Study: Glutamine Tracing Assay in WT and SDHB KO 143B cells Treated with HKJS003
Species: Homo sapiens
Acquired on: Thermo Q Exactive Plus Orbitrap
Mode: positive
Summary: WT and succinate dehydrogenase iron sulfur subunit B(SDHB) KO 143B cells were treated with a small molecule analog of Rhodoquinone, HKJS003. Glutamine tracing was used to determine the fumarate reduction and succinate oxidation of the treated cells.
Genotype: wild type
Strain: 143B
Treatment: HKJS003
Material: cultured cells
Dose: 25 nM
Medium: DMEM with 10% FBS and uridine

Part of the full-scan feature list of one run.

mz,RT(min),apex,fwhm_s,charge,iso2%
140.069,3.57,3.8e4,13,-,-
556.442,3.57,3.5e4,28,-,-
232.169,3.57,3.3e4,90,-,-
177.139,3.57,3.3e4,38,-,-
180.138,3.57,3.3e4,15,-,-
147.055,3.57,2.6e4,16,-,-
163.123,3.59,3.2e4,15,-,-
163.098,3.59,3.1e4,61,-,-
177.114,3.59,3.0e4,9,-,-
210.113,3.59,2.7e4,16,-,-
269.248,3.62,4.5e4,129,-,-
149.082,3.62,3.8e4,52,-,-
184.181,3.62,2.8e4,33,-,-
97.065,3.64,4.0e4,60,-,-
133.105,3.64,3.4e4,45,-,-
155.082,3.64,2.7e4,15,-,-
123.117,3.67,2.8e4,15,-,-
252.109,3.69,8.8e4,22,-,-
143.154,3.69,3.3e4,10,-,-
351.330,3.69,2.7e4,23,-,-
139.075,3.69,2.6e4,16,-,-
184.133,3.69,2.5e4,6,-,-
133.086,3.69,2.4e4,9,-,-
178.159,3.71,3.8e4,32,-,-
702.537,3.74,4.8e4,144,-,-
93.045,3.74,4.0e4,22,-,-
130.050,3.74,3.3e4,17,-,-
133.064,3.74,3.3e4,60,-,-
170.072,3.76,1.2e5,17,-,-
130.154,3.76,7.3e4,39,-,-
120.056,3.76,6.8e4,17,-,-
74.095,3.76,6.0e4,29,-,-
141.066,3.76,4.9e4,79,-,-
84.064,3.76,4.7e4,25,-,-
153.077,3.76,3.2e4,44,-,-
612.183,3.76,3.2e4,15,-,-
115.095,3.76,3.1e4,16,-,-
244.154,3.79,1.3e5,28,-,-
222.112,3.79,4.6e4,42,-,-
106.066,3.79,3.6e4,13,-,-
210.113,3.79,2.9e4,17,-,-
230.175,3.79,2.9e4,57,-,-
420.332,3.81,5.8e4,132,-,-
104.037,3.81,3.7e4,83,-,-
75.058,3.81,3.1e4,48,-,-
274.055,3.84,8.3e4,12,-,-
124.040,3.84,6.1e4,23,-,-
398.174,3.84,5.3e4,55,-,-
324.217,3.84,3.9e4,26,-,-
83.086,3.84,3.8e4,48,-,-
265.108,3.84,3.7e4,16,-,-
319.284,3.84,3.4e4,63,-,-
234.222,3.84,2.5e4,9,-,-
406.263,3.84,2.4e4,9,-,-
124.076,3.86,2.3e5,17,-,-
196.078,3.86,2.0e5,13,-,-
171.078,3.86,1.3e5,16,-,-
195.081,3.86,5.8e4,13,-,-
138.055,3.86,3.4e4,26,-,-
148.087,3.86,3.4e4,49,-,-
347.141,3.86,3.3e4,9,-,-
197.154,3.86,3.2e4,25,-,-
222.149,3.86,3.2e4,25,-,-
167.154,3.88,1.8e5,9,-,-
144.928,3.88,1.6e5,71,-,-
130.164,3.88,6.9e4,52,-,-
371.163,3.88,6.2e4,113,-,-
230.248,3.88,5.0e4,31,-,-
178.133,3.88,4.2e4,44,-,-
227.201,3.88,3.6e4,76,-,-
527.435,3.88,3.6e4,67,-,-
140.118,3.88,3.4e4,13,-,-
412.189,3.88,3.4e4,15,-,-
172.976,3.88,3.2e4,20,-,-
87.045,3.88,2.8e4,12,-,-
133.080,3.88,2.7e4,15,-,-
170.087,3.91,1.7e5,15,-,-
193.098,3.91,5.5e4,9,-,-
188.111,3.91,3.5e4,38,-,-
532.411,3.91,3.3e4,12,-,-
476.307,3.91,3.3e4,38,-,-
251.185,3.91,3.2e4,38,-,-
207.018,3.93,5.5e4,124,-,-
206.118,3.93,5.1e4,71,-,-
678.479,3.93,4.0e4,29,-,-
280.163,3.93,3.7e4,71,-,-
432.280,3.93,3.6e4,61,-,-
170.154,3.93,3.4e4,15,-,-
283.104,3.93,3.4e4,10,-,-
124.112,3.93,2.6e4,28,-,-
229.155,3.96,7.9e4,32,-,-
200.165,3.96,4.0e4,49,-,-
78.956,3.96,3.9e4,67,-,-
123.092,3.96,2.9e4,19,-,-
184.133,3.96,2.7e4,28,-,-
126.055,3.98,4.6e4,84,-,-
122.060,3.98,4.5e4,26,-,-
106.087,3.98,2.9e4,13,-,-
162.055,4.00,1.1e5,13,-,-
151.062,4.00,8.2e4,20,-,-
167.082,4.00,6.1e4,65,-,-
512.416,4.00,4.2e4,38,-,-
538.389,4.00,3.6e4,25,-,-
502.374,4.00,2.1e4,13,-,-
235.164,4.03,1.3e5,22,-,-
189.123,4.03,4.0e4,29,-,-
212.033,4.03,4.0e4,61,-,-
100.040,4.03,3.5e4,87,-,-
761.220,4.03,3.5e4,17,-,-
256.175,4.03,3.1e4,12,-,-
133.086,4.03,3.1e4,12,-,-
167.118,4.05,3.5e4,45,-,-
159.100,4.05,3.1e4,17,-,-
373.121,4.05,2.8e4,7,-,-
339.264,4.05,2.2e4,12,-,-
156.999,4.08,9.3e4,15,-,-
113.035,4.08,6.0e4,17,-,-
127.123,4.08,3.5e4,13,-,-
244.191,4.08,2.9e4,41,-,-
130.155,4.10,5.9e4,19,-,-
193.002,4.10,3.0e4,17,-,-
122.081,4.10,2.8e4,25,-,-
101.060,4.10,2.5e4,17,-,-
236.168,4.13,1.7e5,22,-,-
269.161,4.13,5.9e4,26,-,-
85.029,4.13,3.9e4,19,-,-
395.356,4.13,3.3e4,32,-,-
84.056,4.13,3.2e4,17,-,-
130.050,4.13,2.8e4,10,-,-
136.048,4.13,2.6e4,13,-,-
153.066,4.13,2.3e4,15,-,-
385.178,4.15,4.1e4,35,-,-
232.170,4.15,3.9e4,35,-,-
515.413,4.15,3.6e4,26,-,-
280.163,4.15,3.1e4,17,-,-
158.081,4.15,3.0e4,25,-,-
102.067,4.15,2.6e4,31,-,-
105.045,4.17,9.2e4,15,-,-
357.147,4.17,7.5e4,90,-,-
365.207,4.17,5.3e4,58,-,-
172.043,4.17,5.0e4,38,-,-
161.096,4.17,3.2e4,65,-,-
590.426,4.17,3.1e4,65,-,-
508.342,4.17,2.2e4,9,-,-
335.106,4.20,3.6e5,26,1,-
271.095,4.20,5.0e4,12,-,-
133.064,4.20,3.7e4,22,-,-
571.461,4.20,2.8e4,15,-,-
523.600,4.22,3.0e4,10,-,-
228.196,4.22,3.0e4,10,-,-
473.305,4.22,2.8e4,28,-,-
332.331,4.22,2.6e4,12,-,-
152.118,4.22,2.2e4,10,-,-
106.087,4.25,3.3e4,20,-,-
393.298,4.25,2.9e4,22,-,-
107.071,4.25,2.3e4,16,-,-
267.174,4.27,1.3e5,22,-,-
197.129,4.27,8.2e4,25,-,-
234.185,4.27,3.4e4,19,-,-
680.480,4.27,3.3e4,10,-,-
115.095,4.27,3.2e4,20,-,-
181.108,4.27,3.1e4,10,-,-
612.183,4.27,3.1e4,10,-,-
251.077,4.30,8.5e4,15,-,-
139.988,4.30,4.2e4,111,-,-
168.077,4.30,4.0e4,126,-,-
154.134,4.30,3.7e4,29,-,-
200.201,4.30,3.1e4,30,-,-
163.123,4.30,2.9e4,22,-,-
907.259,4.30,2.8e4,12,-,-
126.078,4.30,2.2e4,10,-,-
141.114,4.32,1.5e5,177,-,-
269.101,4.32,9.0e4,15,-,-
170.097,4.32,7.2e4,99,-,-
257.113,4.32,4.5e4,16,-,-
180.138,4.32,3.4e4,49,-,-
239.981,4.32,3.1e4,7,-,-
139.075,4.32,2.9e4,19,-,-
123.117,4.32,2.6e4,15,-,-
134.027,4.34,1.4e5,12,-,-
266.080,4.34,4.1e4,13,-,-
208.133,4.34,3.4e4,49,-,-
90.055,4.37,2.1e5,10,-,-
140.038,4.37,2.7e4,13,-,-
244.098,4.39,2.9e5,20,1,-
105.111,4.39,3.8e4,13,-,-
159.100,4.39,2.7e4,10,-,-
177.139,4.39,2.4e4,16,-,-
124.041,4.42,4.6e4,62,-,-
219.134,4.42,4.2e4,22,-,-
113.048,4.42,3.6e4,7,-,-
105.074,4.42,3.1e4,19,-,-
123.092,4.42,2.9e4,9,-,-
260.072,4.44,9.8e4,23,-,-
140.070,4.44,6.7e4,9,-,-
244.191,4.44,4.6e4,7,-,-
258.108,4.44,4.5e4,13,-,-
91.095,4.44,4.2e4,52,-,-
215.103,4.44,3.1e4,10,-,-
213.094,4.44,2.7e4,12,-,-
372.243,4.46,9.1e4,45,-,-
492.272,4.46,4.5e4,9,-,-
286.064,4.46,4.3e4,12,-,-
576.258,4.46,3.9e4,20,-,-
165.102,4.46,3.6e4,32,-,-
141.051,4.46,3.5e4,23,-,-
833.241,4.46,3.3e4,14,-,-
152.071,4.49,3.4e5,9,-,-
220.109,4.49,2.9e5,23,-,-
483.193,4.49,1.8e5,16,-,-
220.104,4.49,1.8e5,16,-,-
220.136,4.49,7.2e4,16,-,-
242.113,4.49,6.1e4,16,-,-
305.125,4.49,5.8e4,13,-,-
72.045,4.49,5.7e4,90,-,-
221.075,4.49,5.6e4,63,-,-
186.149,4.49,4.8e4,48,-,-
469.197,4.49,4.6e4,6,-,-
220.013,4.49,4.3e4,16,-,-
170.129,4.49,4.0e4,32,-,-
319.284,4.49,3.4e4,10,-,-
130.050,4.49,3.2e4,23,-,-
184.181,4.49,2.8e4,19,-,-
221.153,4.49,2.8e4,10,-,-
172.147,4.49,2.6e4,14,-,-
90.056,4.51,3.5e5,17,-,-
461.211,4.51,2.2e5,13,1,-
369.150,4.51,9.9e4,27,-,-
505.175,4.51,9.8e4,19,-,-
174.113,4.51,7.8e4,27,-,-
453.188,4.51,5.8e4,26,-,-
447.214,4.51,5.3e4,12,-,-
139.988,4.51,3.5e4,9,-,-
314.269,4.51,3.3e4,7,-,-
209.165,4.51,2.4e4,13,-,-
258.074,4.54,3.2e5,27,1,-
221.116,4.54,1.9e5,25,-,-
139.053,4.54,1.4e5,14,-,-
209.104,4.54,1.0e5,20,-,-
198.007,4.54,9.2e4,152,-,-
143.154,4.54,9.1e4,33,-,-
130.154,4.54,7.0e4,51,-,-
116.035,4.54,6.8e4,20,-,-
346.074,4.54,6.4e4,23,-,-
286.238,4.54,5.9e4,27,-,-
165.114,4.54,5.0e4,26,-,-
304.074,4.54,4.9e4,23,-,-
265.176,4.54,4.5e4,14,-,-
309.127,4.54,3.7e4,17,-,-
243.097,4.54,3.1e4,6,-,-
186.185,4.54,2.8e4,9,-,-
193.097,4.56,2.0e5,13,-,-
137.059,4.56,2.0e5,17,-,-
324.092,4.56,1.7e5,19,-,-
246.114,4.56,1.6e5,19,-,-
126.066,4.56,1.6e5,29,-,-
280.056,4.56,9.5e4,23,-,-
98.024,4.56,5.9e4,20,-,-
298.096,4.56,4.5e4,19,-,-
113.060,4.56,4.3e4,132,-,-
82.066,4.56,4.3e4,136,-,-
320.077,4.56,4.2e4,10,-,-
153.074,4.56,4.2e4,13,-,-
100.040,4.56,3.9e4,35,-,-
236.165,4.56,3.1e4,10,-,-
283.114,4.58,7.3e4,22,-,-
180.077,4.58,7.2e4,20,-,-
658.510,4.58,5.2e4,183,-,-
240.142,4.58,4.7e4,96,-,-
251.186,4.58,4.2e4,16,-,-
290.124,4.58,4.2e4,20,-,-
527.435,4.58,3.2e4,29,-,-
178.159,4.58,3.0e4,10,-,-
220.139,4.61,6.7e4,19,-,-
220.097,4.61,6.3e4,14,-,-
140.050,4.61,6.1e4,14,-,-
217.119,4.61,5.2e4,12,-,-
405.200,4.61,5.0e4,48,-,-
202.217,4.61,4.4e4,6,-,-
312.363,4.61,4.4e4,20,-,-
176.038,4.61,4.1e4,23,-,-
178.036,4.61,4.0e4,126,-,-
355.112,4.61,3.9e4,12,-,-
484.196,4.61,3.8e4,10,-,-
227.201,4.61,3.7e4,12,-,-
135.081,4.61,3.6e4,20,-,-
200.128,4.61,3.3e4,17,-,-
134.081,4.61,3.2e4,14,-,-
354.120,4.63,1.1e5,23,-,-
160.097,4.63,6.8e4,33,-,-
132.066,4.63,5.8e4,40,-,-
475.170,4.63,5.0e4,22,-,-
323.095,4.63,4.3e4,17,-,-
192.175,4.63,3.9e4,132,-,-
152.057,4.63,3.8e4,16,-,-
165.068,4.63,2.3e4,16,-,-
115.087,4.66,2.2e5,10,-,-
163.112,4.66,5.6e4,27,-,-
188.129,4.66,4.0e4,10,-,-
349.059,4.66,3.9e4,27,-,-
324.217,4.66,3.7e4,9,-,-
159.100,4.66,3.1e4,13,-,-
220.163,4.66,2.8e4,12,-,-
103.055,4.68,1.5e5,9,-,-
138.066,4.68,9.7e4,30,-,-
114.062,4.70,2.0e5,9,-,-
333.177,4.70,8.4e4,12,-,-
177.075,4.70,5.3e4,9,-,-
114.050,4.70,3.8e4,6,-,-
114.063,4.73,2.5e5,13,-,-
114.062,4.73,2.3e5,9,-,-
175.087,4.73,2.2e5,11,-,-
105.045,4.73,1.1e5,26,-,-
114.059,4.73,1.0e5,11,-,-
355.159,4.73,8.7e4,12,-,-
155.093,4.73,7.5e4,24,-,-
146.118,4.73,6.8e4,20,-,-
72.045,4.73,6.6e4,13,-,-
114.058,4.73,5.8e4,11,-,-
114.027,4.73,3.7e4,6,-,-
244.191,4.73,3.3e4,9,-,-
275.075,4.75,2.1e5,17,-,-
152.022,4.75,1.5e5,11,-,-
291.049,4.75,1.1e5,17,-,-
366.152,4.75,8.0e4,10,-,-
152.082,4.75,5.5e4,24,-,-
166.123,4.75,3.8e4,102,-,-
234.185,4.75,3.4e4,13,-,-
176.107,4.75,2.7e4,23,-,-
237.087,4.78,3.2e5,14,1,-
171.077,4.78,2.7e5,19,-,-
166.073,4.78,2.1e5,9,-,-
221.149,4.78,9.6e4,16,-,-
375.099,4.78,7.3e4,32,-,-
336.311,4.78,5.3e4,168,-,-
188.111,4.78,3.6e4,33,-,-
351.330,4.78,3.2e4,26,-,-
166.078,4.80,3.8e5,13,-,-
215.139,4.80,2.6e5,19,-,-
146.081,4.80,2.0e5,26,-,-
166.076,4.80,1.9e5,17,-,-
325.154,4.80,1.7e5,13,-,-
226.024,4.80,1.2e5,23,-,-
191.129,4.80,6.3e4,133,-,-
345.087,4.80,6.2e4,11,-,-
150.128,4.80,4.6e4,65,-,-
108.056,4.80,3.5e4,16,-,-
121.078,4.82,3.0e5,7,-,-
120.089,4.82,1.1e5,13,-,-
166.111,4.82,5.9e4,9,-,-
421.138,4.82,5.1e4,20,-,-
251.201,4.82,4.8e4,76,-,-
132.166,4.82,4.6e4,187,-,-
194.085,4.85,2.1e5,17,-,-
178.087,4.85,1.9e5,20,-,-
166.108,4.85,1.7e5,11,-,-
99.056,4.85,1.6e5,141,-,-
166.063,4.85,1.3e5,13,-,-
166.116,4.85,9.7e4,10,-,-
161.108,4.85,9.6e4,10,-,-
166.057,4.85,9.2e4,11,-,-
187.108,4.85,8.3e4,19,-,-
77.039,4.85,8.3e4,7,-,-
318.300,4.85,7.8e4,20,-,-
404.218,4.85,7.7e4,13,-,-
213.094,4.85,6.2e4,17,-,-
394.161,4.85,5.6e4,10,-,-
215.158,4.85,5.4e4,26,-,-
174.076,4.85,5.2e4,7,-,-
185.118,4.85,5.0e4,22,-,-
259.069,4.85,4.8e4,11,-,-
165.102,4.85,4.7e4,19,-,-
263.082,4.85,4.2e4,26,-,-
113.060,4.85,4.0e4,9,-,-
148.076,4.87,2.0e5,11,-,-
89.055,4.87,1.7e5,13,-,-
760.585,4.87,1.7e5,19,-,-
119.073,4.87,1.3e5,13,-,-
387.085,4.87,1.2e5,10,-,-
102.047,4.87,1.2e5,11,-,-
298.115,4.87,1.0e5,22,-,-
172.076,4.87,9.7e4,10,-,-
227.139,4.87,9.6e4,23,-,-
350.121,4.87,9.4e4,9,-,-
244.098,4.87,8.0e4,13,-,-
476.102,4.87,6.3e4,14,-,-
152.107,4.87,6.0e4,50,-,-
150.092,4.87,5.8e4,78,-,-
171.117,4.87,5.3e4,7,-,-
180.102,4.87,5.3e4,56,-,-
156.113,4.87,5.1e4,53,-,-
106.066,4.87,4.3e4,9,-,-
84.064,4.87,3.6e4,33,-,-
454.120,4.90,1.9e5,14,-,-
190.108,4.90,1.6e5,23,-,-
121.065,4.90,1.4e5,10,-,-
328.139,4.90,1.4e5,14,-,-
196.111,4.90,1.3e5,13,-,-
105.070,4.90,1.2e5,11,-,-
746.606,4.90,8.2e4,16,-,-
